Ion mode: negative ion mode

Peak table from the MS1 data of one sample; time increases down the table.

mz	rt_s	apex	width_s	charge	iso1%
219.847	963	7.5e1	12	-	-
221.841	963	6.5e1	8	-	-
818.611	963	6.0e1	26	-	-
783.390	963	5.0e1	7	-	-
170.833	963	3.9e1	13	-	-
787.574	963	3.3e1	3	-	-
410.280	963	2.8e1	4	-	-
529.426	963	2.4e1	6	-	-
812.375	963	8.3e1	18	-	-
775.400	963	5.4e1	8	-	-
132.867	963	5.1e1	12	-	-
888.653	963	5.0e1	8	-	-
918.630	963	3.4e1	3	-	-
425.379	963	2.9e1	6	-	-
583.509	964	1.7e1	5	-	-
817.606	965	8.6e1	21	-	-
917.663	965	6.5e1	7	-	-
875.632	965	4.6e1	5	-	-
117.927	965	4.2e1	7	-	-
781.397	965	3.5e1	8	-	-
127.873	965	2.3e1	7	-	-
795.592	965	2.0e1	7	-	-
219.843	965	6.7e1	5	-	-
424.374	965	4.7e1	6	-	-
114.934	965	2.0e1	6	-	-
818.352	965	1.9e1	5	-	-
772.406	966	8.8e1	12	-	-
700.500	966	5.1e1	5	-	-
134.866	966	4.8e1	4	-	-
406.267	966	4.4e1	7	-	-
873.637	966	4.1e1	7	-	-
101.934	966	2.9e1	7	-	-
164.834	966	6.0e1	9	-	-
848.355	966	4.1e1	6	-	-
913.633	966	2.3e1	3	-	-
606.206	966	2.0e1	5	-	-
715.497	967	4.2e1	5	-	-
902.645	967	3.7e1	3	-	-
803.575	967	3.7e1	7	-	-
686.511	967	9.8e1	18	-	-
971.483	967	3.3e1	5	-	-
728.529	967	2.1e1	6	-	-
914.648	967	1.8e1	3	-	-
994.464	967	1.4e1	4	-	-
263.164	968	7.6e1	23	-	-
406.274	968	5.6e1	7	-	-
479.323	968	4.2e1	3	-	-
973.469	968	2.6e1	7	-	-
850.348	968	2.2e1	5	-	-
731.509	968	1.5e1	5	-	-
846.352	968	9.8e1	14	1	52
845.347	968	4.8e1	4	-	-
671.525	968	4.4e1	7	-	-
779.419	968	4.1e1	3	-	-
667.516	968	4.1e1	4	-	-
466.334	968	3.8e1	5	-	-
843.592	968	3.1e1	5	-	-
970.489	969	5.0e1	24	-	-
494.106	969	4.6e1	9	-	-
742.477	969	3.2e1	5	-	-
919.673	969	2.7e1	4	-	-
869.617	969	1.6e1	5	-	-
784.419	969	3.8e1	5	-	-
805.586	969	3.2e1	7	-	-
628.435	969	3.0e1	5	-	-
811.377	970	1.1e2	12	-	-
575.443	970	9.5e1	5	-	-
773.407	970	6.9e1	7	-	-
867.585	970	3.6e1	9	-	-
201.840	970	2.9e1	3	-	-
339.199	970	2.7e1	16	-	-
823.399	970	2.6e1	6	-	-
265.152	970	1.7e1	3	-	-
774.408	970	5.5e1	3	-	-
815.597	970	4.8e1	9	-	-
395.267	970	2.9e1	3	-	-
777.589	970	2.8e1	3	-	-
452.328	970	2.7e1	5	-	-
141.870	970	1.5e1	3	-	-
178.838	970	1.4e1	6	-	-
697.509	971	1.1e2	4	-	-
844.352	971	8.4e1	12	-	-
164.838	971	6.0e1	7	-	-
778.417	971	5.6e1	12	-	-
325.188	971	5.2e1	5	-	-
873.649	971	4.8e1	6	-	-
813.373	971	4.4e1	5	-	-
134.862	971	4.1e1	4	-	-
101.930	971	2.7e1	5	-	-
544.437	971	2.6e1	3	-	-
153.869	971	2.6e1	6	-	-
155.865	971	2.4e1	7	-	-
125.926	971	2.1e1	6	-	-
168.836	971	1.7e1	8	-	-
277.143	971	1.7e1	4	-	-
935.684	971	1.5e1	4	-	-
543.442	971	5.0e1	8	-	-
848.342	971	4.2e1	7	-	-
541.436	971	1.5e1	6	-	-
465.331	972	9.6e1	7	-	-
